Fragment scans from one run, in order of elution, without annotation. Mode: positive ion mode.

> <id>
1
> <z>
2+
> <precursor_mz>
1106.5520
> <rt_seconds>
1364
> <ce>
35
                mz  RelativeIntensity
-------------------------------------
          868.2638                 94
          920.0629                260
          928.4026                 72
          929.1038                144
          977.6182                 78
         1048.5450                 95
         1049.6118                127
         1053.5627                169
         1062.3182                448
         1074.4009                 83
         1089.1447                127
         1344.5488                 88
         1345.6586                216
         1500.8406                208
         1501.7222                145
         1629.8734                131
         1635.5076                 80
         1742.8630                105
         1838.3429                224
         1839.3319                132
         1855.8044                381
         1856.8655               1000

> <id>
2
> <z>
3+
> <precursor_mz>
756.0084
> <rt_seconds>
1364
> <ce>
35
                mz  RelativeIntensity
-------------------------------------
          357.3069                 39
          551.3723                101
          599.7155                140
          637.2573                 85
          682.6102                 48
          688.7863                436
          711.0966                 79
          717.1818                704
          720.5954                178
          722.6619                 32
          726.5063               1000
          735.3347                 42
          741.1180                164
          743.8957                 51
          887.3904                 67
          902.3950                 39
          911.2844                 37
          922.3587                 90
          923.3896                 32
          924.6333                 59
          933.3773                 46
          955.4553                 53

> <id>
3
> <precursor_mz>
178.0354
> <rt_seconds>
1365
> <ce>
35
                mz  RelativeIntensity
-------------------------------------
           81.0148                111
           87.9968                 20
           95.1004                280
          107.1250                405
          108.1318                154
          121.1100               1000
          122.0925                544
          135.1526                265
          136.1450                180
          137.0144                 16
          144.8551                 33
          146.0326                186
          149.0895                189
          150.1112                139
          156.9433                 56
          160.1403                 49
          165.8889                 42

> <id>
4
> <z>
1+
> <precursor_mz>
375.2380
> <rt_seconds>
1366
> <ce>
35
                mz  RelativeIntensity
-------------------------------------
          164.0692                 75
          176.9996                111
          212.8758                169
          238.9480                174
          301.1654                 85
          308.0815               1000
          315.2997                109
          328.9947                370
          330.1133                100
          331.3527                 80
          333.1619                 82
          335.8424                136
          339.3748                110
          343.2143                123
          346.9946                374
          352.2871                296
          357.0696                414
          357.8721                134
          359.0627                340
          360.1642                 88
          365.7609                101
          366.6850                 93

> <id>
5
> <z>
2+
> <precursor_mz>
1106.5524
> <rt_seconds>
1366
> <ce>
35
                mz  RelativeIntensity
-------------------------------------
          357.2059                228
          494.7993                168
          868.4858                165
          869.5194                125
          919.8961                436
          928.7023                161
          945.2280                124
         1022.5303                151
         1047.8716                228
         1049.4796                260
         1052.8199                148
         1062.0280                777
         1062.8118                147
         1083.2404                192
         1088.7007                264
         1344.5592                281
         1483.2577                157
         1501.0791                364
         1837.7875                583
         1838.8201                245
         1855.8865               1000
         1856.8734                446

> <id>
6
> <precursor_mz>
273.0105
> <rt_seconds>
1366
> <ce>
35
                mz  RelativeIntensity
-------------------------------------
          119.1337                 81
          135.1805                 63
          147.0979                 71
          149.1122                113
          151.0151                 93
          158.8118                175
          201.1445                 60
          203.2421                 70
          212.1470                 86
          213.1838                164
          227.1508                139
          228.2031                 81
          229.1545                190
          231.0028                130
          231.8643                107
          240.1154                116
          241.1771                 63
          243.0495                 75
          245.1644                610
          254.2993                238
          255.1093               1000
          258.2421                145

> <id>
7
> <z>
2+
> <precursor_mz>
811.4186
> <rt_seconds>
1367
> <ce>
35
                mz  RelativeIntensity
-------------------------------------
          538.2572                 27
          666.1668                128
          680.1052                449
          681.1303                135
          722.4296                 63
          723.1310                 74
          727.5855                 41
          736.5932               1000
          737.5027                210
          787.8643                114
          788.5866                141
          793.2582                 66
          794.0825                 62
          802.1771                 56
          994.5115                 48
         1065.4794                 74
         1066.5128                 53
         1164.6525                122
         1165.5447                103
         1166.6060                 47
         1221.6117                 52
         1222.6293                 41

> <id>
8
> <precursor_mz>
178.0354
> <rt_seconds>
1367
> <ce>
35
                mz  RelativeIntensity
-------------------------------------
           88.0335                 81
           94.0810                 26
           95.0805                301
           96.0519                117
           97.0068                 35
          107.0862                376
          110.1191                 51
          121.1481               1000
          125.0496                 20
          132.1396                 46
          133.1151                 13
          135.0675                273
          136.1037                258
          136.9423                 38
          145.0434                 60
          146.1181                500
          149.1799                179
          156.9389                207
          160.0594                151
          162.9621                 14
          165.8694                 58
          168.9834                 41

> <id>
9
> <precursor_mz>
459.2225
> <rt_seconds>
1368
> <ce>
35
                mz  RelativeIntensity
-------------------------------------
          252.9660                 14
          267.2325                 18
          297.1906                 37
          304.1026                 19
          306.2420                 31
          307.3076                 24
          322.9375                 24
          341.1162                 21
          377.2089                 16
          399.3296                 80
          413.1006                 16
          415.4928                 20
          423.1520                439
          424.1936                 90
          424.9541                 49
          426.0384                 17
          428.3755                 39
          432.0174                 20
          441.1004               1000
          442.1778                 89
          442.8909                 37
          444.1575                 22

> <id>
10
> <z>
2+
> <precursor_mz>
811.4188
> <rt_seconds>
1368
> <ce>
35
                mz  RelativeIntensity
-------------------------------------
          665.8163                 61
          666.4958                 84
          680.1019                471
          681.0828                 75
          722.4061                 57
          723.0640                 73
          727.6171                 40
          736.6127               1000
          737.5931                128
          788.1164                167
          788.8906                 41
          793.4261                 51
          794.0897                 30
          801.6821                 54
          994.5171                 31
         1065.4635                 69
         1066.4888                 39
         1164.5520                170
         1165.5050                 92
         1166.5427                 36
         1221.5859                 67
         1222.6641                 55

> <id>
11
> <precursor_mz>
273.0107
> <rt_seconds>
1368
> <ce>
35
                mz  RelativeIntensity
-------------------------------------
          137.1392                107
          148.9747                227
          161.0048                 84
          167.1125                127
          175.1977                 96
          179.2222                 89
          202.2228                215
          202.9890                120
          212.0392                122
          213.0888                236
          223.2086                 80
          226.0118                135
          227.1270                322
          229.2256                135
          231.2527                 89
          232.0284                113
          245.2096                164
          249.9189                168
          251.9795                139
          254.1408                196
          255.1713               1000
          258.2635                129

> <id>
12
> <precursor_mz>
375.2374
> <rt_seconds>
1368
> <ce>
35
                mz  RelativeIntensity
-------------------------------------
          177.1352                315
          195.2393                128
          213.1123                536
          237.1854                164
          239.1718                 82
          279.1433                 96
          279.9373                 85
          308.0942               1000
          315.1980                 94
          324.8944                 62
          328.9672                185
          330.0702                 75
          331.1935                122
          332.0895                 86
          339.1115                174
          343.2986                 64
          347.1339                304
          357.0981                980
          358.2193                103
          359.0732                567
          359.9768                 94
          366.6924                152

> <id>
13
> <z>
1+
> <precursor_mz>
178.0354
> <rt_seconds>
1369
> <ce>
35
                mz  RelativeIntensity
-------------------------------------
           82.0829                 19
           93.0395                 43
           93.9277                 20
           95.0971                238
           96.1311                 54
          107.1029                372
          111.9754                 12
          118.1177                 11
          121.0873               1000
          122.0164                304
          132.1724                 14
          133.1357                 24
          134.1199                 33
          136.1060                101
          137.1032                 31
          145.0340                 77
          146.0050                611
          149.1108                146
          150.0881                109
          151.1294                 19
          156.9364                288
          160.0806                182

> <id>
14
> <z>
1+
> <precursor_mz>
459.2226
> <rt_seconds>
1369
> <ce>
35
                mz  RelativeIntensity
-------------------------------------
          175.1764                862
          193.1084                696
          211.0105                596
          267.1227                 78
          270.1233                 55
          288.1130                 93
          306.0603                358
          307.2769                177
          315.3011                 82
          322.1860                 56
          329.7173                 81
          399.2225                143
          406.1734                 93
          413.2776                 81
          414.9080                167
          423.1810                541
          427.1331                 81
          428.2057                 74
          441.2112               1000
          442.2527                 56
          443.0486                 98
          443.9656                100

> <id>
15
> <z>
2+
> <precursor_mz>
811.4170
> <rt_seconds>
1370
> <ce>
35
                mz  RelativeIntensity
-------------------------------------
          665.7405                 72
          666.5214                 74
          680.0217                526
          681.0147                 99
          722.6048                119
          723.4816                 38
          727.7659                 35
          736.5735               1000
          737.5150                209
          788.0762                158
          788.9199                 41
          792.7958                 21
          793.5679                 73
          801.6349                 70
          994.5606                 37
         1065.5227                 73
         1066.5264                 34
         1164.5061                157
         1165.5658                 87
         1166.6455                 24
         1221.5361                 62
         1222.5928                 42

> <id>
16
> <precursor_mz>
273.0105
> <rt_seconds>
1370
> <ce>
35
                mz  RelativeIntensity
-------------------------------------
          149.0958                 76
          173.1428                 65
          187.2276                126
          191.0298                 91
          193.1531                 75
          196.8585                 88
          202.0806                620
          203.0637                 81
          212.9907                 78
          217.1285                 71
          225.1967                110
          226.1984                353
          227.0781                199
          230.0872                129
          231.0365                112
          232.1270                172
          241.1722                109
          243.2277                 96
          245.1139                368
          254.1512                301
          255.1559               1000
          258.2863                269

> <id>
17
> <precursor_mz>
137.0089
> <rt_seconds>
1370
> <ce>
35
                mz  RelativeIntensity
-------------------------------------
           72.9902               1000

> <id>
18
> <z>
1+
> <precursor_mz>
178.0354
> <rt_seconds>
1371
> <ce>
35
                mz  RelativeIntensity
-------------------------------------
           73.0480                 23
           81.1005                 66
           82.0901                 19
           88.0362                232
           94.1042                 39
           95.0845                126
           96.9969                 23
          119.1318                 19
          132.0972                 84
          135.1565                179
          136.1590                173
          137.0736                 68
          145.0892                129
          146.1179               1000
          149.1291                107
          150.0646                144
          157.0928                312
          158.1051                 25
          160.0921                302
          161.0437                 28
          165.8594                120
          174.2093                 27

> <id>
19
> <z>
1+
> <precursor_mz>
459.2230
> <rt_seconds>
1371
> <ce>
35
                mz  RelativeIntensity
-------------------------------------
          133.1112                179
          135.0525                 47
          175.1859               1000
          193.1499                682
          211.0053                523
          249.0331                 63
          288.1584                 91
          304.1632                 80
          306.2383                411
          307.1994                 49
          339.3169                 85
          373.0535                 46
          378.2997                 88
          415.1121                 47
          422.0847                 44
          423.2215                266
          431.3434                 54
          440.3994                105
          441.1504                557
          442.2091                 68
          443.0976                 47
          443.8039                 46

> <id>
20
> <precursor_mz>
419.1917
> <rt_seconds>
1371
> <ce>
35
                mz  RelativeIntensity
-------------------------------------
          231.0685                122
          257.1632                263
          284.1193                141
          286.8563                103
          291.2437                132
          297.3372                137
          317.1687                101
          333.1396                101
          357.7305                234
          359.1711                247
          368.4361                148
          375.1341                 96
          378.0623               1000
          382.4054                339
          383.0811                 91
          390.4684                145
          391.2906                183
          401.1916                952
          402.0711                 90
          403.1530                368
          404.2776                206
          409.7392                184

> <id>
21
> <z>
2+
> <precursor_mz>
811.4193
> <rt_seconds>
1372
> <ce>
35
                mz  RelativeIntensity
-------------------------------------
          665.8296                 59
          666.4974                 82
          680.1246                475
          681.1016                 71
          722.3619                 59
          723.0455                 72
          727.6736                 39
          736.5761               1000
          737.5269                219
          787.8467                 99
          788.6035                104
          793.3796                 50
          794.0595                 45
          801.6776                 69
          994.4943                 36
         1065.5482                 77
         1066.5693                 40
         1164.5092                169
         1165.5984                105
         1166.6547                 27
         1221.5988                 78
         1222.6125                 43

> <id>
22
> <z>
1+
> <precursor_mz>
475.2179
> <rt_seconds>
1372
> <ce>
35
                mz  RelativeIntensity
-------------------------------------
          225.2136                 40
          227.1839                 63
          267.1381                 35
          313.1469                 92
          318.1537                 38
          322.7264                 57
          339.0729               1000
          340.1650                 77
          356.9055                 58
          370.9946                 50
          389.1553                 40
          401.8144                 35
          411.4162                 36
          413.2540                 55
          414.9690                 94
          421.3443                 34
          429.1362                 60
          431.2099                140
          445.2397                 63
          447.2097                 45
          457.1963                205
          459.5134                 36

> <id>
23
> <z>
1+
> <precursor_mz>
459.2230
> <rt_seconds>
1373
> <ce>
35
                mz  RelativeIntensity
-------------------------------------
          133.0641                 46
          144.1797                 44
          175.1407                896
          193.0993                263
          211.1371                264
          270.0909                165
          271.2113                 55
          288.0666                181
          289.2657                 53
          306.1405               1000
          307.2659                154
          371.3558                 62
          399.0311                 49
          413.3524                117
          415.1073                141
          420.3526                 45
          423.1111                213
          440.2996                262
          441.2590                784
          442.8216                120
          443.9862                 53
          450.8993                 64

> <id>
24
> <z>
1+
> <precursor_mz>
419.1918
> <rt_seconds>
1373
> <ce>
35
                mz  RelativeIntensity
-------------------------------------
          200.8439                 47
          239.2120                216
          257.1001                375
          275.0631                160
          280.2634                124
          292.9739                206
          317.2379                126
          331.2397                 50
          341.1876                140
          359.2196                151
          375.2170                 84
          377.0685                260
          378.1861                628
          379.0306                 49
          387.8422                128
          390.2561                 55
          391.3035                192
          395.4632                168
          401.0865               1000
          402.0816                166
          403.2263                 73
          404.0921                188

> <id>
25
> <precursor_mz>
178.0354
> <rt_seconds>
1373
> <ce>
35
                mz  RelativeIntensity
-------------------------------------
           82.0891                 25
           88.0960                158
          107.0583                186
          108.1179                 52
          117.8618                 20
          121.0611                418
          121.9949                 73
          132.1049                 51
          134.0031                 23
          136.1679                 54
          137.0721                 47
          145.0382                140
          146.0817               1000
          147.1115                 18
          148.0022                 37
          149.1318                183
          150.1053                138
          157.0417                208
          160.1306                118
          163.1667                 30
          165.9518                152
          171.0234                 27

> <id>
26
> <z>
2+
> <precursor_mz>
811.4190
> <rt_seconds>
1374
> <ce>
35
                mz  RelativeIntensity
-------------------------------------
          665.9781                187
          666.8190                 50
          679.8168                403
          680.5244                446
          681.5316                 40
          722.6671                154
          728.1228                 68
          736.3400                767
          737.0662               1000
          788.1564                255
          789.1459                 58
          793.2021                116
          794.0712                 71
          801.6296                110
          994.4934                 44
         1065.4814                 95
         1066.5328                 57
         1164.5753                262
         1165.5905                173
         1166.5984                 49
         1221.6348                 83
         1222.5759                 78

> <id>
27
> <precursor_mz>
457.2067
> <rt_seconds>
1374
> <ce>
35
                mz  RelativeIntensity
-------------------------------------
          209.2623                 59
          250.2305                 66
          265.3177                 56
          288.3097                 69
          305.1848                 66
          341.2530                 87
          357.2237                 53
          358.7884                 79
          396.9673                120
          398.0833                104
          399.0592                 70
          411.1153                 57
          411.9768                 52
          413.0855                570
          420.7638                 64
          429.1155                 74
          439.2144                451
          440.9509               1000
          442.1219                204
          443.2771                 61
          450.3517                 56
          450.9978                 67

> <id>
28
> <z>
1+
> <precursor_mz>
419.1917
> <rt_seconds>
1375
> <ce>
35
                mz  RelativeIntensity
-------------------------------------
          213.0513                 56
          256.2203                 47
          256.8908                 50
          264.8148                 44
          275.1930                 43
          277.1193                 52
          316.9455                101
          341.0052                 65
          355.2398                 65
          359.2026                 78
          375.0030                 81
          377.0892                 89
          378.2281                448
          382.7265                 45
          391.0838                202
          395.1867                 85
          396.0769                130
          399.2635                 73
          401.1824               1000
          403.1457                 86
          404.2419                 71
          405.0845                203

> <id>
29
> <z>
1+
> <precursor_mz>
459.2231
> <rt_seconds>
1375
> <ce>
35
                mz  RelativeIntensity
-------------------------------------
          175.0376                194
          193.0542                111
          210.9768                233
          270.1274                105
          285.3280                 61
          288.1930                235
          296.2902                 82
          297.2979                111
          306.2569               1000
          307.1267                291
          352.6672                 75
          373.3304                142
          397.0226                110
          398.9548                 97
          412.9992                114
          415.1258                328
          423.1003                 70
          432.3067                 85
          440.4069                142
          441.2496                554
          443.0687                159
          444.0952                103

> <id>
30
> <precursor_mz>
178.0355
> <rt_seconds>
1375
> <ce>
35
                mz  RelativeIntensity
-------------------------------------
           88.0071                233
           94.0967                 33
           94.9630                 19
          108.1034                 96
          117.9331                 35
          122.1508                173
          132.0942                 77
          135.1755                103
          137.0001                 46
          143.0603                 17
          145.0063                185
          146.0190               1000
          150.0994                 54
          150.9274                 16
          155.1887                 17
          157.1564                244
          159.9496                620
          161.0581                 47
          162.1257                 61
          164.1740                 17
          166.1217                 25
          169.1310                215

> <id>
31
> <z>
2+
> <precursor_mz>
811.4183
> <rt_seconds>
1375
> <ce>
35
                mz  RelativeIntensity
-------------------------------------
          665.8146                 57
          666.4206                 85
          680.0685                434
          681.0295                102
          722.6685                101
          727.8050                 41
          728.6694                 22
          736.6203               1000
          737.5511                142
          788.0966                167
          789.0257                 51
          793.1585                 73
          794.0839                 45
          801.6620                 49
          994.4229                 38
         1065.5454                 71
         1066.5413                 36
         1164.6040                157
         1165.6293                100
         1166.6304                 26
         1221.6400                 68
         1222.5609                 35

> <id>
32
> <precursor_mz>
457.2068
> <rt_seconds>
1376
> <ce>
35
                mz  RelativeIntensity
-------------------------------------
          249.2247                 63
          275.1905                126
          305.0137                 75
          306.2729                 65
          319.1041                 84
          371.0853                 73
          378.9721                 68
          396.8844                461
          403.4268                 74
          410.9785                157
          412.6723                126
          413.2766                422
          421.2779                132
          429.2597                177
          430.3360                 78
          433.8866                 74
          438.9337                457
          440.9082               1000
          442.0390                362
          443.0509                123
          448.0295                 59
          448.7258                 62

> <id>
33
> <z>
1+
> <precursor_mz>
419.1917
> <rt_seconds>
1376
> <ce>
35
                mz  RelativeIntensity
-------------------------------------
          197.0757                185
          256.9050                462
          275.2096                187
          283.0233                165
          299.1220                245
          308.1765                147
          311.2397                192
          333.2004                395
          358.9808                303
          362.2607                199
          373.8972                284
          378.2790               1000
          383.3628                373
          387.1113                229
          389.1281                470
          395.3542                210
          401.3192                473
          402.2284                164
          403.1274                183
          407.3681                223
          408.2145                847
          410.1364                292

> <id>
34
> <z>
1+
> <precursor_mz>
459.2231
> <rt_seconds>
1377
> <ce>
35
                mz  RelativeIntensity
-------------------------------------
          175.2001               1000
          193.1165                641
          211.0139                428
          248.7748                 38
          252.8964                 12
          270.2843                 16
          288.1994                 40
          297.3303                 15
          306.1575                161
          307.3172                 25
          353.7051                 18
          367.1211                 18
          397.1078                114
          404.9754                 42
          415.1259                 33
          423.0113                 68
          426.0224                 23
          441.0736                536
          442.3370                 18
          443.0044                 40
          443.9435                 23
          450.0055                 32

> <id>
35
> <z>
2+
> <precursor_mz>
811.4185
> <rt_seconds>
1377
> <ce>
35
                mz  RelativeIntensity
-------------------------------------
          666.0921                119
          666.9482                 29
          680.0909                500
          681.0397                 97
          722.3622                 60
          723.1416                 78
          727.6938                 36
          736.6048               1000
          737.5704                187
          788.1502                156
          788.9455                 38
          793.2261                 69
          794.0159                 41
          801.7135                 79
          994.4907                 28
         1065.4971                 52
         1066.5055                 40
         1164.5361                153
         1165.5319                 79
         1166.6008                 47
         1221.5640                 44
         1222.5859                 44

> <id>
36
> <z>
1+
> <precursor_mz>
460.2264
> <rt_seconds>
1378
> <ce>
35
                mz  RelativeIntensity
-------------------------------------
          175.1467                 15
          175.9978                 21
          212.1195                 33
          306.2231                 45
          307.0806                 30
          324.1854                 15
          336.2993                 25
          374.7699                 30
          395.2979                 20
          413.1598                 22
          414.1136                 16
          419.1067                 15
          422.3450                 21
          424.4878                 33
          427.0161                 62
          429.0627                137
          432.1225                 57
          441.9230               1000
          443.1976                 50
          443.9382                181
          444.9704                 34
          450.6676                 16

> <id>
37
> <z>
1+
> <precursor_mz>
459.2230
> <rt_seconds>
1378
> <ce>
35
                mz  RelativeIntensity
-------------------------------------
          133.0789                177
          175.2183               1000
          193.1837                458
          211.0361                448
          230.8984                 20
          270.1528                 16
          276.2332                 21
          288.1146                 39
          300.9659                 18
          305.6950                 51
          306.3310                 82
          307.2557                 18
          396.9974                 89
          405.1465                 21
          413.2651                 28
          415.0762                 61
          423.3225                 43
          431.1160                 16
          440.4759                130
          441.1133                397
          443.0015                 26
          444.0422                 34

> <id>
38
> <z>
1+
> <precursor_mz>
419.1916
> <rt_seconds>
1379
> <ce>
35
                mz  RelativeIntensity
-------------------------------------
          226.9602                125
          249.1997                135
          256.9803               1000
          258.8522                227
          269.1278                137
          274.9165                444
          277.0731                304
          283.7795                189
          286.8209                127
          289.2306                167
          317.2068                206
          327.2033                310
          349.7807                120
          358.6848                249
          375.2243                259
          377.1246                395
          378.1584                789
          389.1270                179
          399.0797                168
          401.0805                850
          403.0233                590
          404.1176                200

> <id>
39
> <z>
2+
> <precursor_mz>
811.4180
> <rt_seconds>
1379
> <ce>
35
                mz  RelativeIntensity
-------------------------------------
          665.7480                 55
          666.4835                 63
          680.0272                469
          680.9338                 94
          722.7308                141
          727.7901                 40
          736.5776               1000
          737.5069                210
          787.8762                 86
          788.6390                103
          793.1564                 69
          793.8901                 35
          801.2815                 30
          801.9451                 30
          994.4276                 45
         1065.4838                 70
         1066.5247                 35
         1164.5382                167
         1165.5416                 98
         1166.5454                 25
         1221.4840                 61
         1222.5522                 51

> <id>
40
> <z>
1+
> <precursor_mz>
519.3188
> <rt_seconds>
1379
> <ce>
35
                mz  RelativeIntensity
-------------------------------------
          225.2307                 13
          281.1559                 11
          295.1266                 15
          338.0979                 18
          406.1746                 69
          434.2392                248
          472.8878                 16
          474.2634                 16
          475.2560                 11
          491.3015                 28
          502.1606               1000

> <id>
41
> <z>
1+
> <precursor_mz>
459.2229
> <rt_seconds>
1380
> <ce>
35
                mz  RelativeIntensity
-------------------------------------
          133.1627                 72
          135.1097                 43
          175.1399                982
          193.0619                694
          211.1517                507
          267.1934                 51
          270.1790                 55
          271.0242                 49
          288.1325                171
          289.1728                 59
          306.2176                393
          307.1943                120
          373.2154                 56
          393.2736                 43
          397.2134                163
          413.1867                103
          414.6763                 50
          423.1881                 81
          440.9715               1000
          442.2010                 65
          442.9997                 78
          443.9196                 61

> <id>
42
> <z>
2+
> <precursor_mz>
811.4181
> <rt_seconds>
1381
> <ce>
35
                mz  RelativeIntensity
-------------------------------------
          666.0609                122
          667.0715                 27
          679.7803                258
          680.5092                272
          681.4053                 33
          722.6442                118
          728.0878                 36
          736.6284               1000
          737.5684                158
          788.1740                152
          789.1255                 47
          793.0095                 40
          793.6365                 62
          801.6804                 56
          994.4240                 32
         1065.5088                 68
         1066.5747                 44
         1164.4910                166
         1165.5699                 88
         1166.6958                 36
         1221.5554                 62
         1222.6343                 33

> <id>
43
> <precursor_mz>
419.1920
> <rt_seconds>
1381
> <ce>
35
                mz  RelativeIntensity
-------------------------------------
          215.1413                243
          239.1278                158
          257.1523                691
          259.0916                255
          275.0049                395
          297.3207                141
          299.1328                263
          317.1555                364
          341.1541                811
          344.8122                183
          358.9880                446
          373.1064                174
          375.1939                305
          376.7944                590
          378.1761                813
          383.1862                180
          389.2372                190
          394.4096                182
          396.0195                191
          401.1087               1000
          409.3333                152
          410.2558                289

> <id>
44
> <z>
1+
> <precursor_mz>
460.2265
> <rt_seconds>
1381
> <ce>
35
                mz  RelativeIntensity
-------------------------------------
          212.0581                 26
          285.2075                 29
          306.1646                 73
          307.2626                 25
          308.1068                 45
          324.1150                 42
          359.3889                 29
          383.1410                 28
          391.7344                 35
          400.1808                 33
          401.1219                 30
          412.0315                 46
          412.9043                 47
          414.1046                 30
          419.0339                 26
          424.1800                 53
          427.0596                 35
          428.9754                189
          441.9597               1000
          443.1343                 46
          443.9217                139
          444.9899                 92

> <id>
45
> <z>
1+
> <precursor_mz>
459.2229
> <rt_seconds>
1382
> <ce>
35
                mz  RelativeIntensity
-------------------------------------
          133.1490                146
          144.1838                 24
          175.1378               1000
          193.1386                602
          211.2010                499
          231.1971                 23
          248.9937                 58
          270.0605                 25
          288.2100                129
          289.0916                 44
          306.1826                446
          307.1482                 80
          373.0277                 19
          387.3488                 19
          396.7073                 18
          397.3439                 26
          405.0571                 50
          413.2324                 18
          414.0634                 22
          415.0099                 20
          422.9539                 96
          441.2625                238

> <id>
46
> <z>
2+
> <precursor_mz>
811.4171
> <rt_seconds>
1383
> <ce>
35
                mz  RelativeIntensity
-------------------------------------
          308.2801                 32
          666.1279                108
          680.0552                479
          681.0078                 97
          722.6525                119
          723.6059                 27
          727.6366                 30
          736.6135               1000
          737.5341                159
          787.8586                 81
          788.5317                127
          792.8431                 35
          793.5673                 68
          801.9574                 71
          994.5052                 47
         1065.4718                 72
         1066.5139                 39
         1164.5374                181
         1165.5609                 94
         1166.4983                 29
         1221.5443                 64
         1222.5962                 50

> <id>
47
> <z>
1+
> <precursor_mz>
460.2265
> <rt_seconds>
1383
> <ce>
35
                mz  RelativeIntensity
-------------------------------------
          175.1487                 65
          177.0450                 21
          193.0578                 42
          203.2360                 22
          212.2524                 38
          307.1037                 65
          372.0895                 33
          378.7160                 40
          398.2249                 22
          400.3531                 49
          406.3123                 70
          413.0961                 68
          414.3051                 25
          416.0719                 54
          424.2399                118
          427.1702                 52
          429.1948                 53
          438.1880                 21
          442.0416               1000
          443.9232                134
          444.9498                 35
          446.0873                 27

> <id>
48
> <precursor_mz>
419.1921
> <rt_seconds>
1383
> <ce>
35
                mz  RelativeIntensity
-------------------------------------
          200.9146                 76
          213.1017                 70
          243.0068                 79
          257.2052               1000
          259.0480                175
          274.8911                266
          276.9016                112
          299.1023                112
          317.0091                439
          323.2003                 88
          329.1344                 73
          341.1462                382
          359.1342                311
          371.0553                 68
          374.0009                 71
          375.2127                115
          377.1241                495
          378.2129                365
          390.4052                 66
          401.0299                653
          401.8919                 69
          410.9090                147

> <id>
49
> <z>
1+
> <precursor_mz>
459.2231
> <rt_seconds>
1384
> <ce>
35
                mz  RelativeIntensity
-------------------------------------
          133.1761                233
          144.1713                 54
          175.2119               1000
          193.1206                580
          211.2303                406
          249.1233                 42
          270.1938                 78
          288.2522                210
          289.2206                 40
          297.0735                 38
          304.3484                 26
          306.2750                623
          307.2369                 99
          373.0524                 69
          397.2530                 72
          399.2816                 34
          405.1953                 68
          413.1754                 61
          422.7423                 74
          431.4817                 25
          441.2251                210
          442.8637                 30

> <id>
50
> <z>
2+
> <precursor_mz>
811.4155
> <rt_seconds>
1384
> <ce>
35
                mz  RelativeIntensity
-------------------------------------
          665.8685                 85
          666.4858                 50
          679.7997                265
          680.5410                285
          722.6927                138
          723.5510                 35
          727.9485                 59
          736.6277               1000
          737.5458                163
          788.1589                161
          789.0980                 49
          793.2431                 80
          794.0783                 44
          802.0571                 35
          994.5208                 32
         1065.5057                 59
         1066.5647                 42
         1164.5278                174
         1165.5242                 86
         1166.5769                 35
         1221.5481                 65
         1222.6526                 36

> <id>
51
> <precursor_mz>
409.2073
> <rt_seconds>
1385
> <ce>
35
                mz  RelativeIntensity
-------------------------------------
          240.8905                214
          247.1365                414
          248.9310                207
          281.9812                277
          282.9938                143
          296.1198                208
          311.0767                181
          320.9941                198
          336.3416                371
          353.0091                342
          364.3178                607
          371.1187                212
          377.1398                335
          379.0483                566
          381.0813                449
          385.3578                642
          390.4619                463
          391.1772               1000
          392.2019                384
          392.9241                604
          394.0649                203
          395.1020                315

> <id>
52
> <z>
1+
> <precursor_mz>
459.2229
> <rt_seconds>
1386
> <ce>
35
                mz  RelativeIntensity
-------------------------------------
          133.1199                235
          193.0757               1000
          211.0844                920
          247.2301                 23
          268.0984                 24
          288.2808                160
          306.2852                498
          307.1968                 88
          322.9738                 30
          363.1866                 41
          385.2602                 23
          387.0601                 27
          397.0451                 44
          403.1277                 26
          405.1486                 65
          412.9000                 27
          415.0020                 68
          422.9040                 62
          435.9578                 27
          440.1143                 32
          441.1104                429
          443.0157                 61

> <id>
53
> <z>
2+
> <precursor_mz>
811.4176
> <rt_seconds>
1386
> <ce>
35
                mz  RelativeIntensity
-------------------------------------
          456.2423                 31
          666.0424                 99
          667.0947                 36
          680.1186                481
          681.0132                 80
          722.6323                126
          723.5802                 31
          727.6209                 39
          736.5833               1000
          737.4289                159
          738.0889                 31
          788.1105                201
          789.0687                 42
          793.2471                 62
          801.9441                 53
          994.5075                 36
         1065.4160                 79
         1066.4526                 50
         1164.5397                177
         1165.5437                 87
         1221.5598                 74
         1222.7134                 55

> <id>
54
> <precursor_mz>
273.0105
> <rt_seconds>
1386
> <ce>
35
                mz  RelativeIntensity
-------------------------------------
          136.9750                117
          149.0801                238
          151.0370                177
          182.9585                142
          186.0619                113
          187.1754                 94
          191.0699                 75
          206.9715                118
          208.9677                325
          212.1129                241
          213.0412                109
          217.0498                127
          227.1428                106
          230.9291                128
          241.0973                130
          243.1377                 80
          245.0126                225
          252.1296                105
          255.1063               1000
          256.3061                147
          257.1515                 74
          258.1493                 72

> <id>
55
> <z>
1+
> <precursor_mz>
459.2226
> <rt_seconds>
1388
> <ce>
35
                mz  RelativeIntensity
-------------------------------------
          175.2156               1000
          193.1668                526
          211.0459                581
          249.1170                 45
          264.7557                 18
          288.1011                 91
          289.0921                 18
          306.2687                382
          307.2061                108
          345.1129                 24
          363.1210                 21
          373.1888                 18
          405.2331                 45
          413.2861                 33
          415.0358                 37
          421.4262                 21
          423.0074                146
          431.4351                 22
          440.6991                181
          441.3700                153
          442.8811                 65
          443.8857                 21

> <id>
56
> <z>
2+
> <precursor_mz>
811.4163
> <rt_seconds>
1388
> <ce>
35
                mz  RelativeIntensity
-------------------------------------
          666.1674                111
          680.0942                528
          681.0897                 80
          722.5709                125
          727.7120                 35
          736.5947               1000
          737.4877                173
          787.8469                123
          788.4626                 91
          789.1834                 29
          792.7896                 27
          793.4134                 49
          794.0313                 49
          801.7166                 51
          994.4841                 38
          995.4803                 28
         1065.5320                 68
         1066.5200                 39
         1164.5032                154
         1165.5590                 98
         1221.6002                 85
         1222.6158                 48

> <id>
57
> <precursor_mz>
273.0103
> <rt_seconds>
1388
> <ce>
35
                mz  RelativeIntensity
-------------------------------------
          137.1028                 98
          143.0831                 79
          145.0074                111
          149.0513                 98
          186.0783                205
          198.9003                 72
          201.2153                 89
          203.1252                 95
          208.9119                214
          213.0317                102
          217.2161                183
          225.0815                103
          226.2340                154
          228.9319                 87
          232.0324                125
          241.0749                 84
          245.1373                196
          249.9021                118
          251.9832                 72
          255.0808               1000
          258.1179                162
          264.8114                160

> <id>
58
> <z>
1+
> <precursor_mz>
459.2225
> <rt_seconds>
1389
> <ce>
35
                mz  RelativeIntensity
-------------------------------------
          175.1785                 62
          248.9020                 58
          253.2168                 59
          259.3262                 78
          267.1227                124
          288.1824                107
          306.1936               1000
          307.2879                 97
          372.9891                221
          374.7645                 61
          399.1707                102
          400.1841                 75
          413.4417                 97
          415.2137                205
          416.4993                128
          417.7729                 71
          423.2052                182
          429.4119                 88
          437.8830                169
          441.1377                428
          443.1239                433
          444.1422                256

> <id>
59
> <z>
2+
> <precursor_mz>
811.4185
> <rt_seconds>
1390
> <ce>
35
                mz  RelativeIntensity
-------------------------------------
          308.2538                 28
          666.1176                127
          667.0200                 22
          679.7869                250
          680.5364                285
          722.6439                114
          727.7197                 38
          736.5718               1000
          737.5573                135
          788.1362                219
          789.0355                 29
          793.1796                 69
          794.0485                 45
          801.7739                 51
          994.5103                 25
         1065.4398                 65
         1066.5575                 43
         1164.5404                165
         1165.5463                 96
         1166.6323                 29
         1221.5454                 66
         1222.6219                 50

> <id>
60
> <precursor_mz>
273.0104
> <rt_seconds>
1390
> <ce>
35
                mz  RelativeIntensity
-------------------------------------
          147.1166                 47
          186.0108                 55
          187.0278                 51
          191.0419                 45
          195.2067                 48
          201.0246                 38
          205.1920                 41
          208.9651                 86
          212.1656                 70
          213.1822                 68
          217.0622                 76
          221.0108                 45
          226.1487                 57
          227.0433                 99
          229.2089                128
          229.9731                 38
          236.9792                 44
          241.1727                 69
          242.7636                 40
          245.2244                114
          254.9364               1000
          263.9311                124

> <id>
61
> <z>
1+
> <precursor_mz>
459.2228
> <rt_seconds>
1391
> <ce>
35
                mz  RelativeIntensity
-------------------------------------
          133.1539                165
          175.2284               1000
          193.1033                418
          211.1837                629
          248.8930                 54
          288.3353                246
          304.2582                104
          306.2863                639
          307.2645                 72
          323.1763                 67
          339.0585                 71
          371.0343                116
          373.2068                120
          378.4198                 65
          405.1819                 52
          413.0487                 52
          415.2316                147
          420.8203                 52
          422.8246                170
          440.1796                116
          441.0990                432
          442.3111                 49

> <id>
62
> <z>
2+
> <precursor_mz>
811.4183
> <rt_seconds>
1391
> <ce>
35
                mz  RelativeIntensity
-------------------------------------
          665.8848                113
          666.5836                 62
          679.9072                307
          680.5795                284
          722.6240                 99
          723.4885                 46
          727.6063                 39
          736.5848               1000
          737.5197                204
          787.8091                125
          788.4969                 99
          789.1273                 39
          793.0529                 67
          793.9428                 50
          994.4086                 36
         1065.4517                 66
         1066.4443                 32
         1164.5686                180
         1165.5701                 89
         1166.6050                 33
         1221.5874                 52
         1222.6001                 44

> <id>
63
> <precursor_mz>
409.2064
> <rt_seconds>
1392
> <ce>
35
                mz  RelativeIntensity
-------------------------------------
          202.9577                398
          227.1347                 91
          245.0569                101
          247.1996                905
          285.2004                169
          307.3754                122
          310.1852                255
          314.9091                 93
          318.7195                221
          333.4029                117
          353.1133                149
          363.2242                158
          365.3751                157
          373.1177                229
          379.1273                 87
          380.0877                177
          382.1817                506
          390.1550                557
          391.0378               1000
          394.2605                366
          395.1895                207
          400.0410                368

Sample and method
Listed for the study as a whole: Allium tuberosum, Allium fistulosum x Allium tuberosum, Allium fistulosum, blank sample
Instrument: LTQ-FT (Thermo Fisher Scientific)
Sample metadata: organism: Allium tuberosum; cultivar: Kinumidori; tissue: leaf
Study: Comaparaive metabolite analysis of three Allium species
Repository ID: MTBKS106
